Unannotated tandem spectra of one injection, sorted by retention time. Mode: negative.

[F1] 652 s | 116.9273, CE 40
mass:
116.928, 99.925, 100.925
INTENSITY:
100, 20, 5

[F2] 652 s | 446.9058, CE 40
mass:
174.955, 146.960, 242.943, 218.078, 310.931, 242.968, 118.965
INTENSITY:
100, 44, 40, 30, 6, 4, 3

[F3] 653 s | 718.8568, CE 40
mass:
174.955, 146.960, 310.931, 242.944, 378.915, 516.655, 367.351, 346.202, 422.038, 77.943, 211.145, 202.983, 245.943
INTENSITY:
100, 36, 31, 30, 28, 7, 6, 6, 6, 6, 6, 6, 5

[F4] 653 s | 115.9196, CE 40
mass:
115.920, 99.925, 100.925
INTENSITY:
100, 30, 1

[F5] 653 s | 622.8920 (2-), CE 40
mass:
152.995, 267.233, 112.984, 354.076, 248.960, 384.937, 268.235, 303.436, 253.436, 96.968, 96.627, 106.143, 266.865, 183.392, 120.487, 102.191, 197.248, 97.341
INTENSITY:
100, 19, 12, 8, 4, 4, 4, 3, 3, 3, 3, 3, 3, 3, 3, 3, 3, 2

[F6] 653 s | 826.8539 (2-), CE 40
mass:
248.959, 180.972, 316.948, 384.935, 656.891, 520.911, 224.859, 588.905, 581.771, 176.703, 125.440, 130.943, 172.192
INTENSITY:
100, 51, 48, 31, 30, 27, 23, 18, 15, 14, 13, 13, 12

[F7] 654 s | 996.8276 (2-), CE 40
mass:
248.960, 452.921, 520.911, 316.948, 384.934, 588.898, 180.972, 656.888, 152.995, 792.862, 724.877, 267.235, 572.305, 452.986, 1888.736, 1341.245, 694.140, 928.833, 303.466, 443.053, 814.737, 198.631, 613.032, 486.275, 382.360, 161.565
INTENSITY:
100, 72, 67, 56, 47, 43, 41, 15, 13, 12, 9, 8, 7, 7, 6, 6, 6, 5, 5, 5, 5, 4, 4, 4, 4, 4

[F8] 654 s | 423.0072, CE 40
mass:
255.233, 254.221, 78.958, 167.011, 110.984, 253.217, 152.995, 227.201, 185.021, 278.983, 256.236
INTENSITY:
100, 24, 12, 10, 8, 7, 5, 3, 3, 1, 1

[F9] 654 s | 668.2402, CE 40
mass:
267.233, 464.280, 112.985, 78.958, 115.919, 191.782, 355.151, 139.102
INTENSITY:
100, 46, 18, 18, 17, 14, 13, 13

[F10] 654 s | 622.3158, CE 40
mass:
152.995, 78.958, 622.318, 267.233, 354.076, 112.984, 224.845
INTENSITY:
100, 30, 25, 20, 12, 8, 7

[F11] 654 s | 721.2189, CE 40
mass:
217.842, 281.249, 217.869, 112.984, 517.257, 449.269, 174.955, 160.899
INTENSITY:
100, 80, 49, 43, 43, 23, 12, 11

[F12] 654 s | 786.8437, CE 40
mass:
174.955, 220.764, 146.960, 310.931, 378.920, 242.944, 446.910, 313.882, 498.463, 115.920, 281.256, 77.904
INTENSITY:
100, 44, 35, 24, 24, 24, 14, 9, 8, 8, 8, 8

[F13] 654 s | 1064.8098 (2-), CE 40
mass:
248.960, 520.910, 452.921, 588.899, 316.947, 384.935, 180.972, 656.886, 928.835, 303.434, 267.233, 724.878, 1894.867, 174.954, 694.325, 303.468, 325.883, 152.994
INTENSITY:
100, 69, 54, 53, 53, 43, 37, 24, 12, 10, 10, 9, 8, 8, 8, 8, 7, 7

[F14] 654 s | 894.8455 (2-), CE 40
mass:
248.961, 180.972, 316.948, 384.936, 452.925, 588.897, 656.887, 152.995, 860.856, 694.449, 303.454, 520.912, 1489.511, 267.232, 1256.535, 328.660, 470.859, 173.439, 437.972, 728.812, 235.028, 176.487, 153.053
INTENSITY:
100, 47, 44, 23, 21, 20, 19, 18, 16, 15, 15, 15, 13, 12, 11, 10, 10, 10, 9, 9, 9, 9, 8

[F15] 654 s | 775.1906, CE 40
mass:
217.755, 267.233, 112.984, 503.242, 435.252, 597.784, 245.937, 181.994, 502.745, 84.991, 141.868, 156.055
INTENSITY:
100, 40, 37, 22, 14, 8, 8, 8, 8, 6, 6, 6

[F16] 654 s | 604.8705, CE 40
mass:
112.985, 227.202, 152.995, 248.962, 78.958, 267.233, 217.774, 268.236, 116.928, 115.920, 224.862, 196.870, 248.823, 369.870, 224.840
INTENSITY:
100, 72, 40, 37, 37, 28, 22, 17, 17, 15, 14, 14, 13, 13, 12

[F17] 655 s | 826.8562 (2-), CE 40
mass:
248.960, 316.947, 180.972, 520.910, 384.936, 588.896, 452.925, 792.852, 695.060, 303.453, 811.300, 435.417
INTENSITY:
100, 52, 33, 29, 28, 20, 20, 18, 14, 14, 14, 11

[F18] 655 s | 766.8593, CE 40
mass:
217.801, 112.984, 426.922, 290.948, 154.973, 222.960, 358.938, 86.985, 77.047
INTENSITY:
100, 62, 25, 18, 14, 13, 10, 8, 7

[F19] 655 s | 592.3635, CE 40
mass:
279.233, 152.995, 78.958, 280.238, 112.984, 415.226, 87.120
INTENSITY:
100, 66, 27, 21, 14, 14, 12

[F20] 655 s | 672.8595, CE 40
mass:
112.984, 267.233, 248.960, 152.995, 316.949, 245.102, 458.905, 102.957
INTENSITY:
100, 69, 42, 40, 28, 20, 19, 17

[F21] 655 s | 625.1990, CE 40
mass:
253.217, 148.956, 284.932, 421.236, 489.225, 352.919, 360.992, 78.958, 527.318, 216.943, 63.994, 269.087
INTENSITY:
100, 91, 74, 41, 38, 30, 29, 27, 26, 26, 24, 24

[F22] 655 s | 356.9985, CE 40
mass:
357.002, 336.993, 224.842, 112.984, 252.276, 338.223, 62.008
INTENSITY:
100, 71, 66, 61, 47, 42, 41

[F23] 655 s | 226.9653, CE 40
mass:
158.978, 130.982, 102.988, 142.992, 86.993, 114.987, 162.998, 70.998, 92.995, 178.993, 73.935
INTENSITY:
100, 96, 19, 14, 14, 13, 11, 9, 7, 6, 6

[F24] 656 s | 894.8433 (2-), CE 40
mass:
248.960, 217.646, 316.948, 217.673, 180.972, 452.925, 588.902, 792.857, 384.940, 267.231, 860.848, 724.866, 882.967, 464.603, 152.995, 781.044, 174.955
INTENSITY:
100, 60, 54, 45, 32, 20, 20, 20, 18, 15, 13, 11, 10, 9, 8, 8, 8

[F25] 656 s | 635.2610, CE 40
mass:
227.201, 228.205, 78.958, 158.978, 152.995, 256.236, 255.234, 635.266, 171.006, 229.208, 226.966, 130.983, 294.953, 224.861, 253.218, 139.004, 257.240, 242.945, 110.983, 280.095, 585.937, 148.913
INTENSITY:
100, 70, 69, 40, 38, 26, 25, 24, 24, 23, 20, 15, 11, 9, 9, 9, 9, 9, 9, 8, 8, 8

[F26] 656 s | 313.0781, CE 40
mass:
91.021, 74.990, 252.989, 115.919, 272.996, 93.000, 223.858, 202.842, 138.024, 152.993, 109.948, 301.319
INTENSITY:
100, 25, 10, 9, 8, 8, 8, 7, 7, 7, 7, 7

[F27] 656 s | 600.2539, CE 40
mass:
267.233, 464.276, 217.808, 217.781, 78.958, 152.995, 279.232, 532.263, 112.984, 132.068, 53.987, 197.050, 305.075, 71.077, 192.908, 102.110, 220.988
INTENSITY:
100, 60, 51, 50, 21, 16, 14, 12, 10, 9, 8, 8, 8, 8, 8, 8, 7

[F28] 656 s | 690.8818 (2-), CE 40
mass:
112.984, 218.011, 248.960, 217.984, 316.948, 452.923, 384.935, 180.971, 227.201, 267.232, 520.912, 395.155, 130.943, 152.995, 97.134, 518.498
INTENSITY:
100, 65, 50, 35, 29, 19, 17, 15, 11, 10, 9, 9, 9, 8, 8, 8

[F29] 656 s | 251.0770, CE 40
mass:
112.984, 114.989, 114.933, 190.992, 224.843, 231.006, 202.992, 211.000, 221.227, 116.927
INTENSITY:
100, 83, 21, 15, 14, 14, 13, 12, 11, 11

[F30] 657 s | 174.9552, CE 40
mass:
146.960, 118.965, 174.955, 160.976, 116.927, 100.925, 132.981, 117.927, 102.970, 146.932, 146.996, 147.964, 116.919
INTENSITY:
100, 36, 14, 6, 4, 2, 2, 2, 1, 1, 1, 1, 1

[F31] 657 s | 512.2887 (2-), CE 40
mass:
267.233, 152.995, 512.287, 78.958, 104.953, 102.956, 268.236, 112.984, 240.929, 303.432, 694.511, 757.351, 252.922, 308.914, 488.219, 404.222, 249.242, 322.687, 335.839, 191.600, 223.528
INTENSITY:
100, 35, 33, 18, 17, 15, 10, 9, 9, 8, 8, 7, 7, 6, 5, 5, 5, 5, 5, 5, 4

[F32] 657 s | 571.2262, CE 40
mass:
267.233, 435.252, 503.236, 167.011, 78.958, 112.984, 94.924, 110.984, 544.213, 437.164, 110.088, 124.145
INTENSITY:
100, 51, 22, 9, 7, 5, 4, 4, 3, 3, 3, 3

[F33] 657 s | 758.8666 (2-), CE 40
mass:
112.984, 248.960, 219.020, 316.949, 180.972, 656.883, 452.919, 152.996, 384.935, 520.912, 588.898, 248.934, 267.235, 127.320, 413.559, 380.312, 244.522, 106.704
INTENSITY:
100, 39, 39, 19, 18, 11, 11, 10, 10, 10, 9, 8, 6, 5, 5, 4, 4, 4

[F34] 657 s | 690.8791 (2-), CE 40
mass:
112.984, 248.960, 316.949, 384.934, 180.972, 130.943, 303.438, 115.920, 425.986, 383.596, 318.999, 165.154, 152.995, 204.557, 168.570, 104.952, 227.200, 100.347, 729.981, 194.067
INTENSITY:
100, 45, 22, 19, 16, 12, 11, 9, 9, 9, 8, 8, 8, 8, 8, 8, 8, 7, 7, 7

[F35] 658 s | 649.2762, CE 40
mass:
78.958, 152.995, 104.952, 171.005, 649.283, 308.917, 112.984, 240.929, 267.234, 130.943, 421.238, 224.848, 224.870, 172.940, 297.884, 217.133, 275.860
INTENSITY:
100, 58, 51, 42, 29, 29, 28, 26, 18, 13, 12, 11, 10, 8, 8, 7, 7

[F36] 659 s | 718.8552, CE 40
mass:
174.955, 217.956, 146.960, 378.919, 242.943, 310.931, 217.931, 112.984, 492.380, 369.374, 259.148, 96.960, 490.753, 279.832
INTENSITY:
100, 50, 35, 24, 24, 21, 14, 7, 6, 6, 5, 5, 5, 5

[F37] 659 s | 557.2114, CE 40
mass:
253.216, 421.236, 148.956, 284.931, 489.224, 78.958, 152.995, 352.919, 79.869, 120.961, 303.990, 130.942, 216.943, 149.836, 231.034
INTENSITY:
100, 76, 56, 38, 31, 30, 29, 26, 17, 16, 15, 14, 14, 14, 14

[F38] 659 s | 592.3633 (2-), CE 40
mass:
279.233, 152.995, 267.234, 280.238, 415.227, 303.450, 112.984, 279.265, 925.817, 220.796, 104.270, 552.144, 198.031, 94.957
INTENSITY:
100, 56, 17, 17, 16, 14, 10, 10, 8, 7, 6, 6, 5, 5

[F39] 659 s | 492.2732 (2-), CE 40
mass:
267.233, 227.201, 492.267, 295.264, 152.995, 218.379, 424.248, 78.958, 256.236, 196.038, 757.345, 717.329, 268.239, 155.947, 224.032, 445.166, 72.873, 219.801
INTENSITY:
100, 72, 44, 41, 33, 31, 28, 20, 10, 8, 6, 4, 3, 3, 3, 3, 3, 3

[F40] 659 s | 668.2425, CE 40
mass:
267.234, 464.280, 112.984, 115.920, 224.863, 130.943, 78.958, 568.844, 302.309, 100.932, 50.986, 119.874, 55.071
INTENSITY:
100, 57, 28, 23, 22, 17, 17, 17, 15, 15, 13, 13, 13

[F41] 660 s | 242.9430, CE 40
mass:
174.955, 146.960, 118.965, 219.265, 160.975, 202.991, 223.000, 174.918, 194.987, 100.065, 198.787, 57.909
INTENSITY:
100, 76, 18, 10, 4, 2, 2, 2, 1, 1, 1, 1

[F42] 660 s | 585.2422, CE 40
mass:
281.248, 449.267, 220.001, 517.256, 78.958, 174.955, 167.011, 110.983, 152.995, 112.984, 146.961, 282.255, 449.033, 112.921, 147.060
INTENSITY:
100, 45, 27, 16, 12, 5, 5, 5, 5, 5, 5, 5, 5, 4, 4

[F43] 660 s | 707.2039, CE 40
mass:
218.201, 267.233, 112.984, 503.240, 435.250, 55.074, 477.576, 315.711, 264.965, 394.083
INTENSITY:
100, 78, 46, 34, 19, 10, 10, 9, 9, 9

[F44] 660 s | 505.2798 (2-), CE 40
mass:
267.233, 437.261, 253.217, 269.241, 164.926, 152.995, 303.457, 505.281, 174.955, 300.902, 78.958, 268.236, 112.984, 694.504, 269.211, 232.915, 300.007, 120.437, 677.454, 446.215, 244.219, 76.304, 177.667, 86.985, 91.937
INTENSITY:
100, 61, 48, 47, 43, 35, 30, 27, 26, 23, 20, 19, 16, 15, 15, 13, 12, 11, 11, 11, 11, 11, 11, 10, 10

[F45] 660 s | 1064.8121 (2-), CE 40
mass:
248.960, 520.909, 316.948, 588.897, 452.923, 384.935, 180.972, 656.886, 928.845, 267.232, 303.447, 724.878, 589.900, 1761.263, 320.155, 442.355, 152.792
INTENSITY:
100, 53, 46, 45, 40, 33, 31, 26, 12, 10, 10, 9, 8, 7, 6, 6, 5

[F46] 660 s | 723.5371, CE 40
mass:
115.919, 130.943, 112.984, 100.932, 224.849, 110.975, 496.714, 178.962, 52.999, 599.457
INTENSITY:
100, 42, 36, 23, 12, 11, 10, 9, 8, 8

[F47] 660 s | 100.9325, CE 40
mass:
100.933, 86.000, 83.929
INTENSITY:
100, 6, 1

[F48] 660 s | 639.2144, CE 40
mass:
267.233, 435.253, 503.240, 112.984, 78.958, 167.011, 418.853, 272.239, 374.358, 274.185, 92.949
INTENSITY:
100, 51, 34, 19, 15, 15, 7, 7, 7, 6, 6

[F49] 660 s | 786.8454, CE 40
mass:
174.955, 146.960, 378.919, 242.943, 310.932, 112.985, 669.531, 611.007, 689.799
INTENSITY:
100, 44, 37, 27, 22, 13, 12, 11, 11

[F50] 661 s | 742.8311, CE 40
mass:
218.271, 130.943, 115.919, 198.931, 334.906, 218.246, 100.932, 112.984, 78.958, 527.931, 613.647, 318.898, 56.011, 322.317
INTENSITY:
100, 86, 56, 40, 38, 34, 30, 15, 15, 14, 13, 12, 11, 11

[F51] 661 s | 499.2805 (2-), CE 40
mass:
217.659, 158.977, 226.965, 267.232, 227.201, 152.995, 217.632, 499.284, 130.982, 294.953, 78.958, 303.456, 112.984, 474.785, 299.361, 408.035, 205.793, 225.275, 77.180, 88.208, 109.160
INTENSITY:
100, 59, 40, 40, 39, 35, 27, 20, 18, 16, 16, 14, 12, 10, 10, 9, 9, 9, 9, 8, 8

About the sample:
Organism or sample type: Edwardsiella tarda
Acquired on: Agilent 6470A
Medium: M9 minimal medium
Treatment: exogenous L-arginine
Material: Bacterial cells
Time: 5 h
Strain: ATCC 15947
Run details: sample source: Wild-type
Data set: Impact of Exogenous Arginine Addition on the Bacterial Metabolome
